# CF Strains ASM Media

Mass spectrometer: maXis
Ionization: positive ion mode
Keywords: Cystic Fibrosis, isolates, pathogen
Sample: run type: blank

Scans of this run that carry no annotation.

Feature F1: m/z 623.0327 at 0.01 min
623.033,999  540.009,711  477.984,476  541.012,241  393.968,204  455.990,174  475.987,162  558.012,153  526.859,147  416.020,145  602.028,136  105.986,132  394.955,132  416.958,130  540.067,124  620.266,122  211.045,120  125.991,113  290.930,109  331.958,95  353.950,94  351.964,86  289.942,80  413.987,80

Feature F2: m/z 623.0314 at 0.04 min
623.028,999  540.008,763  558.015,371  475.993,356  541.010,325  477.987,293  413.977,255  331.950,213  98.988,208  411.980,208  374.011,200  208.991,188  460.018,185  105.990,183  586.711,183  291.934,178  581.173,175  352.951,170  268.986,165  206.967,163  436.042,163  353.961,145  393.969,145  415.973,140  495.994,138  478.996,123  391.979,113

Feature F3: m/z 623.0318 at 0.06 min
623.033,999  540.006,481  477.987,248  393.972,232  455.993,178  558.019,177  475.989,159  415.981,118  289.948,113  559.016,107  187.942,102  353.960,89  248.981,87  413.975,84  333.955,76  352.945,73  457.974,68

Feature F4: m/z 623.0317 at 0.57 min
540.009,999  623.032,866  477.985,548  558.012,454  541.003,432  415.972,404  393.968,335  475.989,329  396.945,302  620.415,266  455.987,249  411.987,224  160.904,199  212.923,194  457.981,188  352.980,185  384.104,183  371.967,180  478.985,180  269.942,133  349.966,130  351.957,130  413.971,116

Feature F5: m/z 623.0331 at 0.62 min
540.006,999  623.035,990  477.990,635  475.994,479  274.930,408  455.993,333  558.023,280  291.939,277  542.000,227  501.373,224  493.995,218  537.996,215  477.669,202  540.992,202  247.929,199  311.948,199  415.968,196  478.982,187  395.006,156  351.961,146  411.974,146  248.978,140  393.983,131

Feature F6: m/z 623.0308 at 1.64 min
623.032,999  540.004,633  477.992,472  455.991,443  558.021,363  393.968,276  353.956,236  415.968,219  413.979,204  475.989,204  228.030,199  541.010,199  391.971,196  394.020,173  292.913,164  333.003,164  446.813,161  274.939,155  311.948,155  331.953,155  229.937,147  332.952,144  304.768,138  247.921,135  309.950,135  312.893,135  364.394,130  289.941,121

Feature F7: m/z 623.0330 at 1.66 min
623.036,999  540.005,493  393.975,274  292.921,204  477.996,204  457.983,177  353.958,155  290.927,142  274.939,121  333.057,118  263.928,114  541.024,114  484.226,108  287.941,105  351.954,105  492.815,105  400.403,101  455.995,101  336.947,93  413.981,93  435.959,92  288.950,90  329.956,90  558.018,90  350.955,89  349.973,87  352.969,87  222.215,85

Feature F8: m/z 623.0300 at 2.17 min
623.030,999  540.007,857  558.018,407  477.990,334  415.978,266  413.973,233  208.968,228  475.993,205  393.973,187  349.961,185  269.995,180  207.975,167  250.831,164  414.960,152  541.018,152  403.771,149  260.875,147  101.993,144  476.107,142  125.993,139  418.966,139  168.978,134  455.990,134  494.905,129  163.004,126  332.952,124  486.942,121  191.959,116

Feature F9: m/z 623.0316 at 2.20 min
540.005,999  623.030,820  558.018,520  477.985,452  415.970,334  475.995,314  125.992,300  478.070,255  455.992,252  396.895,231  414.963,231  475.145,231  396.032,227  242.936,224  605.504,214  440.157,210  536.223,203  621.431,203  331.953,189  334.787,189  157.049,186  289.934,186  424.944,186  494.004,183  269.939,179  434.947,179  248.981,176  290.985,176

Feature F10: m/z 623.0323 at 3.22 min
623.029,999  558.014,706  540.005,545  477.985,387  541.004,226  472.241,214  475.994,202  331.962,187  559.020,178  413.974,175  436.806,175  309.948,173  288.930,168  351.950,154  274.942,149  414.012,149  331.105,144  395.991,144  239.130,139  366.815,135  380.850,135  208.968,130  455.986,130  457.981,130  491.047,130  272.942,127  373.963,127  600.329,127

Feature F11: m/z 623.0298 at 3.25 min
623.031,999  540.006,899  541.003,590  477.994,393  475.994,359  538.001,328  558.025,328  331.970,309  455.980,305  128.007,293  332.918,293  274.929,278  252.143,270  264.936,262  208.959,258  336.983,255  333.939,251  82.946,247  396.811,247  459.806,247  364.929,239  296.945,228  125.993,216  323.835,216  269.932,212  444.912,212  605.523,208  289.941,204

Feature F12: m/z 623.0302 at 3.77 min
623.034,999  540.006,862  395.968,395  558.009,358  353.949,329  477.990,329  455.984,282  331.949,277  475.997,274  415.978,242  393.979,221  457.979,195  543.849,190  280.927,187  421.704,187  267.947,184  293.932,179  300.863,176  398.825,169  285.957,163  248.921,161  269.939,158  306.760,158  541.012,156  327.235,153  352.969,150  368.855,150  433.928,148

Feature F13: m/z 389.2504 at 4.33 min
389.252,999  149.043,130  293.005,109  149.021,105  237.097,100  130.997,98  253.147,98  338.016,90  167.030,84  298.901,84  204.925,80  280.108,80  240.130,78  132.005,77  300.939,73  215.128,67  115.024,65  252.869,63  246.986,59

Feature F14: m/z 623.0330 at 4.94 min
540.010,999  623.037,737  477.983,543  541.008,510  415.977,333  558.019,257  457.986,246  267.937,207  371.969,207  331.954,194  373.970,191  413.988,191  287.954,188  439.494,188  313.003,186  621.262,183  455.984,180  176.069,164  269.933,161  416.954,161  436.046,158  125.991,156  266.969,156  478.994,156  303.022,153  559.052,150  226.915,147  245.919,147

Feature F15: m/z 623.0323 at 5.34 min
540.001,999  623.031,973  558.014,485  393.971,442  455.986,387  477.987,378  333.173,302  120.071,298  135.037,293  406.981,289  445.197,285  100.950,276  374.908,276  415.863,272  475.993,272  165.951,268  395.974,268  349.894,242  541.029,242  269.935,234  372.928,234  414.964,234  291.936,229  375.786,229  427.007,229  540.096,229  349.285,225  477.769,225

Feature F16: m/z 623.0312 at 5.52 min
540.004,999  455.985,734  558.014,615  623.031,486  415.970,332  393.969,293  311.952,269  248.977,262  125.995,252  234.806,252  411.843,234  477.989,234  406.864,224  192.110,220  174.020,213  140.906,203  445.427,203  475.996,203  541.015,203  621.430,199  351.961,196  476.041,192  559.016,192  331.966,189  353.951,189  448.907,185  619.598,182  220.862,178

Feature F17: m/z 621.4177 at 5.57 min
621.423,999  540.011,845  477.989,754  558.021,679  456.000,668  415.974,571  540.068,542  353.955,491  229.928,474  476.003,457  413.975,451  98.972,400  558.094,394  186.012,382  188.008,377  231.247,360  248.990,360  354.951,360  129.102,342  247.934,342  514.310,342  289.940,337  422.917,337  351.952,331  434.955,331  464.772,331  416.978,325  497.885,325

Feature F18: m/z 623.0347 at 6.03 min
623.031,999  478.002,719  540.005,664  125.993,491  541.016,466  393.967,432  349.959,381  391.974,377  558.020,377  415.970,339  201.773,305  416.979,279  551.464,279  186.965,271  413.977,267  496.064,267  229.031,254  232.916,250  133.955,246  430.782,246  509.758,246  514.152,246  278.869,241  181.780,237  327.800,237  478.973,229  495.011,229  453.146,224

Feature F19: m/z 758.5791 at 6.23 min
184.074,999  357.126,129  417.214,121  554.292,121  646.010,114  630.602,112  746.000,112  535.109,107  540.415,101  228.995,99  665.064,96  420.334,92  199.006,90  629.255,90  699.002,90  129.102,88  185.097,85  243.097,85  337.198,85  483.168,79  577.351,77  100.978,74  455.218,74  285.144,72  651.427,72  662.657,72  696.975,72  608.869,70

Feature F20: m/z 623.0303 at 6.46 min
623.029,999  540.007,501  558.015,288  477.990,248  540.999,158  415.972,156  125.993,140  214.994,136  467.772,133  258.863,127  394.024,123  411.989,121  69.067,115  570.589,115  620.594,115  361.932,113  332.988,111  411.081,111  478.969,111  529.052,108  291.945,106  371.965,106  393.974,106  334.925,104  475.997,104  574.780,104  621.381,104  426.231,102

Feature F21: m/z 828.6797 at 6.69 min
184.074,999  186.074,220  87.058,160  86.102,133  666.608,125  551.508,113  782.542,111  146.983,104  323.714,102  766.664,98  772.929,96  123.118,94  613.119,94  315.180,93  264.268,91  411.912,87  387.920,85  647.279,85  690.635,85  436.271,84  649.648,84  365.104,82  643.572,80  282.278,78  679.941,71  714.991,71  185.081,67  601.241,67

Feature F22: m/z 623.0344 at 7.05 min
623.031,999  540.005,930  558.020,641  455.977,504  393.967,500  475.994,487  264.260,396  477.988,383  269.003,357  415.970,284  441.038,276  373.962,271  478.996,271  456.037,258  139.077,254  297.175,254  212.909,250  416.975,250  265.111,245  254.931,241  421.342,237  310.994,228  449.949,228  309.951,220  330.154,215  331.944,215  354.925,215  163.077,211

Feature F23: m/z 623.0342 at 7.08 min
623.029,999  477.982,729  540.009,659  558.015,517  475.997,458  393.970,438  115.960,384  171.122,354  424.895,354  210.041,340  308.901,340  526.258,340  611.108,330  353.952,315  382.365,315  168.011,295  371.962,295  416.975,295  478.989,290  103.005,286  311.149,276  457.010,276  331.954,271  345.055,271  122.992,261  292.924,261  455.997,261  248.983,251

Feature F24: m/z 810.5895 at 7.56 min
184.074,999  435.279,188  116.071,186  168.070,170  775.091,158  266.287,155  751.495,140  308.880,137  340.301,137  265.260,135  627.541,135  806.573,132  180.139,130  463.363,130  625.507,130  552.507,127  194.945,122  208.003,122  429.002,122  540.040,122  159.131,117  146.987,112  578.512,112  807.561,107  549.500,102  696.419,102  749.511,102  290.090,97

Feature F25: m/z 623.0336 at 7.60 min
623.036,999  413.976,513  540.004,508  264.315,389  558.009,389  169.936,372  475.989,367  477.994,346  508.547,346  414.964,340  287.947,335  408.044,319  489.177,319  515.984,319  185.011,313  435.980,313  283.278,308  290.937,308  621.054,308  541.000,302  411.977,297  323.217,292  393.977,292  560.026,292  539.556,281  620.356,275  373.965,270  144.069,259

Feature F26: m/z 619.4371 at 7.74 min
540.006,999  475.985,737  477.988,489  367.268,448  197.043,441  291.965,441  455.990,441  393.975,434  541.006,434  413.972,420  558.014,420  603.031,420  225.002,407  351.960,400  415.984,400  171.952,386  85.035,379  247.937,379  330.953,379  287.947,372  541.094,365  182.124,358  271.014,358  289.937,358  492.016,351  518.986,351  577.078,344  339.319,338

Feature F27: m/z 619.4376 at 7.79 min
539.999,999  557.998,830  619.437,780  617.503,599  558.023,580  311.948,450  415.972,418  126.057,381  314.343,375  453.929,368  478.968,368  167.997,362  246.983,362  155.124,337  395.967,325  475.995,325  477.991,325  308.932,319  455.981,319  558.135,312  340.018,306  541.338,306  311.008,300  541.014,300  531.303,293  559.030,293  264.266,287  268.920,287

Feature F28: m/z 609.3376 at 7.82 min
609.339,999  115.079,165  319.187,129  327.752,127  409.120,114  89.050,94  446.917,89  425.405,86  261.051,83  295.207,83  305.195,79  480.031,78  162.056,76  302.935,76  164.920,74  196.142,74  477.816,71  443.264,66  285.003,65  270.998,63  463.281,61  607.333,61  606.216,56  298.876,48  265.272,45  356.761,38

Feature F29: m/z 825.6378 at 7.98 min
184.073,999  666.485,227  766.569,171  109.103,139  149.019,133  185.078,115  810.683,113  324.293,111  630.562,105  184.017,103  197.146,103  208.001,100  771.559,100  630.633,97  649.622,94  364.352,92  823.661,92  252.266,90  764.601,90  768.602,90  392.392,88  644.258,88  308.294,86  688.635,86  410.993,84  543.501,84  637.625,84  813.521,84

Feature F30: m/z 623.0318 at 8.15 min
477.984,999  540.003,933  623.034,807  541.011,721  455.983,635  393.965,556  264.273,542  268.934,542  603.534,536  288.933,483  475.999,470  142.943,463  133.089,450  289.944,410  311.951,410  542.022,410  558.013,410  143.085,404  163.949,397  331.959,397  438.944,397  413.964,390  541.284,390  253.267,384  621.438,384  186.968,357  456.317,357  282.275,344

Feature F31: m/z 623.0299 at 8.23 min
540.003,999  477.989,791  623.030,722  393.961,590  415.978,493  266.274,472  292.954,458  395.962,444  125.991,423  283.174,423  558.021,423  185.985,416  351.961,388  457.991,382  540.994,368  265.272,361  331.948,347  479.339,347  555.331,347  511.029,340  620.448,340  248.921,326  475.993,326  534.635,312  268.934,305  330.971,298  428.055,298  283.288,291

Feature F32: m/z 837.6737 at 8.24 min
184.074,999  185.074,242  779.608,238  579.525,227  575.491,214  186.075,212  580.534,195  214.795,162  631.640,156  86.100,141  283.027,141  780.559,138  774.521,134  104.108,132  781.582,130  146.985,123  126.058,121  313.280,117  208.006,115  835.645,112  301.139,108  652.610,108  782.569,108  204.083,104  372.161,104  123.124,102  397.361,99  577.523,99

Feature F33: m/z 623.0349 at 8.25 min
623.034,999  540.018,763  455.977,659  264.268,617  477.996,541  265.279,527  479.000,500  434.963,458  332.967,451  351.954,437  495.020,416  504.177,416  125.992,395  497.287,388  359.207,381  475.990,367  590.464,367  558.004,360  274.926,340  353.047,333  290.927,326  456.988,326  620.361,326  271.201,319  282.292,319  496.281,319  331.948,312  198.976,305

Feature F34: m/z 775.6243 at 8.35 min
184.074,999  185.081,204  482.246,174  633.576,163  106.932,155  123.113,146  371.160,138  337.285,136  338.319,131  415.299,131  542.495,127  204.086,115  314.791,115  519.257,115  138.063,112  508.586,112  393.227,110  439.273,110  634.576,110  125.000,108  221.134,108  294.323,108  424.316,104  772.558,98  292.298,95  543.500,95  603.533,93  433.054,89

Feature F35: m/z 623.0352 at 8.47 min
623.032,999  540.011,927  264.263,608  252.259,565  414.976,478  438.195,478  282.282,470  415.971,456  182.121,449  455.986,449  621.421,420  203.071,405  287.142,405  270.916,391  373.985,377  604.575,369  250.913,362  243.035,355  289.954,355  248.980,348  415.032,348  428.076,340  477.996,340  264.309,333  458.038,333  287.981,319  491.109,319  166.961,311

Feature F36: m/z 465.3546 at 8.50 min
465.357,999  189.162,208  162.048,197  239.152,179  184.082,169  176.970,162  187.085,158  212.914,158  404.254,148  257.259,137  353.222,137  283.237,130  336.159,116  280.025,84

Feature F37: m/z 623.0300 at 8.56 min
264.270,999  623.029,992  98.986,851  477.983,844  540.007,821  475.989,607  233.183,563  269.942,563  155.013,533  309.240,503  145.099,496  151.101,496  393.990,474  426.867,459  103.003,452  456.024,437  292.308,429  620.386,429  540.065,414  267.134,407  362.276,400  466.354,400  558.011,392  339.293,385  391.968,378  406.091,378  348.345,355  541.029,348

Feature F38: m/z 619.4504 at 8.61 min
117.095,999  264.266,862  617.423,556  167.815,548  175.137,524  603.524,475  88.055,443  616.601,435  586.586,419  353.260,411  204.089,403  335.256,379  471.961,346  369.699,338  574.589,338  617.320,330  350.810,322  604.608,322  617.519,322  367.143,306  501.818,298  179.182,290  540.022,282  579.000,282  619.444,266  176.138,258  617.789,258  579.364,250

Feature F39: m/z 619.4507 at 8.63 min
117.093,999  617.510,579  175.131,573  233.174,490  208.092,465  619.448,445  227.017,439  156.057,407  282.272,401  275.091,395  153.170,388  583.068,363  405.350,356  455.969,350  585.268,350  163.016,344  349.255,337  617.631,337  275.196,331  264.265,325  476.015,318  473.438,312  616.584,305  491.307,299  502.268,293  331.944,286  367.261,286  261.167,280

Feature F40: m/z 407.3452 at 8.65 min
184.076,999  264.266,484  265.271,193  181.153,118  149.135,115  86.098,113  368.395,111  217.141,108  198.185,104  173.130,101  82.068,99  185.072,99  186.080,99  132.975,97  371.317,90  138.985,88  125.133,87  335.157,87  193.191,85  158.159,83  248.181,83  330.135,83  220.209,81  147.018,78  184.114,78  194.964,76  266.283,76  195.075,64

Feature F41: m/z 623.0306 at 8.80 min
623.031,999  540.002,868  264.267,631  558.021,631  364.743,458  455.988,458  117.093,444  475.999,430  174.115,416  244.127,416  620.361,402  279.999,388  147.958,382  185.942,375  266.281,375  393.971,368  505.432,368  457.986,361  561.372,361  478.967,354  124.121,347  528.339,347  127.991,340  283.268,340  289.940,319  524.057,319  620.440,312  137.075,305

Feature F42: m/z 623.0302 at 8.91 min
264.274,999  623.039,816  540.006,713  413.977,380  415.977,346  123.993,329  282.287,329  144.079,299  105.988,248  620.386,243  393.965,239  558.012,239  477.985,230  333.947,226  208.104,222  351.958,222  428.010,222  456.988,222  265.272,218  341.321,213  482.260,213  122.004,209  284.293,209  455.985,209  478.993,209  126.058,205  341.362,205  208.965,201

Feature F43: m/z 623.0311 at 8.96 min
623.034,999  540.002,872  541.006,463  558.004,450  264.269,418  413.977,413  212.909,291  177.165,277  266.277,259  477.992,259  605.664,254  123.120,250  292.298,250  181.081,245  282.284,245  347.296,245  252.089,232  434.951,232  606.976,232  475.985,227  370.961,218  620.583,218  284.309,214  540.571,214  619.435,214  414.708,209  351.953,204  588.620,204

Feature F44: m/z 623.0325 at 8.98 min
264.272,999  282.282,572  540.004,486  265.273,371  475.985,327  380.106,260  149.140,238  211.238,230  455.981,215  85.103,212  536.531,212  109.099,208  253.264,204  401.298,204  110.104,201  559.042,201  623.031,201  415.984,197  621.425,197  194.121,193  252.269,193  347.745,193  367.131,189  200.864,186  401.927,186  287.940,182  503.275,178  246.921,175

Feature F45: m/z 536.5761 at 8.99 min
536.575,999  264.264,157  257.227,114  144.016,105  300.308,96  265.269,90  284.326,88  285.303,88  257.132,87  271.315,87  497.370,87  309.118,81  533.528,81  283.281,79  381.203,77  298.303,76  321.143,72  284.285,70  510.229,68  524.630,65  534.391,61  309.163,59  480.349,55  405.246,44

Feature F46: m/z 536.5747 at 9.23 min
536.574,999  282.279,167  281.297,130  299.305,129  94.104,82  377.170,82  185.890,78  257.271,77  263.021,77  492.550,71  283.289,68  439.410,66  495.360,66  421.304,64  138.131,63  285.299,63  241.000,62  517.506,62  115.086,59  175.039,58  284.291,57  227.145,56  338.806,56  225.044,54  534.603,53  489.339,52  295.204,51  400.307,51

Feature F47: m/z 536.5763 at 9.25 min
536.577,999  282.278,180  299.305,75  281.302,74  230.978,64  256.272,64  182.156,62  252.266,60  101.058,60  302.309,58  433.203,54  280.198,53  202.106,51  254.087,50  282.330,50  533.377,49  300.308,48  213.071,47  340.356,47  405.106,47  95.086,46  111.082,46  428.932,45  508.471,44  292.845,42  194.116,40  534.565,39  150.164,38

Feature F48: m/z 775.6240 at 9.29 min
184.075,999  634.597,115  185.077,107  633.583,90  265.269,72  386.281,70  267.274,67  270.252,66  146.983,61  288.254,60  523.252,60  450.868,59  632.530,59  509.659,58  309.286,56  145.890,55  163.146,55  773.629,55  630.617,54  632.574,54  242.288,53  618.540,53  675.625,53  161.086,51  183.933,51  403.335,51  279.154,50  338.265,49

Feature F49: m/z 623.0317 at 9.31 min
540.007,999  264.269,714  623.035,609  282.280,390  393.969,359  558.013,335  265.272,332  236.234,254  125.995,250  396.951,246  285.188,238  290.931,234  590.174,226  115.966,222  468.215,215  477.983,211  302.849,207  414.955,207  125.073,203  351.965,203  289.947,199  620.623,199  436.789,191  283.293,187  456.003,187  458.008,187  620.356,183  538.974,179

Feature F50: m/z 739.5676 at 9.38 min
184.075,999  185.076,850  601.519,300  164.014,272  695.462,253  599.500,220  556.504,163  682.498,158  696.491,156  577.522,154  146.985,151  666.427,149  681.501,142  186.077,139  509.551,139  123.122,137  547.121,137  739.564,132  486.550,130  680.495,130  279.187,128  602.591,128  699.737,128  265.211,123  603.535,123  149.130,120  312.183,120  597.128,120

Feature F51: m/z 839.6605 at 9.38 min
184.073,999  781.602,207  778.598,178  756.569,164  783.560,164  642.604,159  655.578,159  143.166,152  264.268,152  509.569,152  396.395,150  159.051,145  267.286,143  661.615,143  185.080,140  255.235,138  737.580,138  261.167,133  837.610,133  506.133,128  644.701,128  787.653,128  707.044,124  717.639,124  248.250,119  305.979,119  660.605,119  784.566,119
